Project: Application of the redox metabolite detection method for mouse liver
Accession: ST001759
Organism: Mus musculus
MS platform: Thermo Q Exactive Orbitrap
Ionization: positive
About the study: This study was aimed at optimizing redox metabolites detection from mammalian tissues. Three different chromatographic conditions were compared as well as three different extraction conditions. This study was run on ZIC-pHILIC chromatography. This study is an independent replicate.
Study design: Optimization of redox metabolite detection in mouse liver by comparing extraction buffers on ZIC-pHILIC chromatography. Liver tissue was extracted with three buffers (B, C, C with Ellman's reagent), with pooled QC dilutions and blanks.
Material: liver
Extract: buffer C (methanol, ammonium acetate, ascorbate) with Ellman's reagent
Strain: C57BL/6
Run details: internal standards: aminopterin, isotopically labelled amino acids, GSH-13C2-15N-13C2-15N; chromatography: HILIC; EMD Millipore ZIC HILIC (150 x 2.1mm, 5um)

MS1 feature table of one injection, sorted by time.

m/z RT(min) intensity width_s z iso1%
905.835 4.52 1.0e5 65 1 61
215.139 4.52 9.0e4 35 - -
137.059 4.52 6.7e4 16 - -
465.377 4.52 5.6e4 115 - -
176.092 4.52 4.9e4 24 - -
864.799 4.52 4.6e4 33 - -
834.754 4.52 4.1e4 49 - -
198.113 4.52 2.9e4 12 - -
179.129 4.52 2.8e4 10 - -
334.113 4.54 1.1e5 19 - -
435.300 4.54 4.2e4 76 - -
233.175 4.54 4.1e4 79 - -
149.014 4.54 3.8e4 21 - -
291.253 4.54 3.7e4 38 - -
306.300 4.54 3.5e4 33 - -
168.123 4.54 3.4e4 48 - -
225.196 4.54 3.2e4 9 - -
279.180 4.54 3.0e4 9 - -
203.103 4.56 1.7e5 22 - -
600.520 4.56 9.5e4 82 - -
810.752 4.56 4.6e4 50 - -
74.098 4.56 4.5e4 33 - -
308.279 4.56 4.4e4 63 - -
183.018 4.56 3.9e4 43 - -
203.184 4.56 3.3e4 19 - -
132.102 4.56 3.2e4 13 - -
152.057 4.59 5.5e4 18 - -
446.121 4.59 5.4e4 30 - -
346.222 4.59 5.0e4 28 - -
136.087 4.59 4.0e4 50 - -
577.414 4.59 3.9e4 68 - -
173.092 4.59 3.9e4 16 - -
173.119 4.59 3.8e4 24 - -
126.022 4.59 3.2e4 6 - -
607.969 4.61 6.2e4 18 - -
179.064 4.61 3.9e4 75 - -
473.102 4.61 3.1e4 22 - -
533.387 4.61 2.9e4 12 - -
129.104 4.64 6.0e4 7 - -
804.943 4.64 5.0e4 22 - -
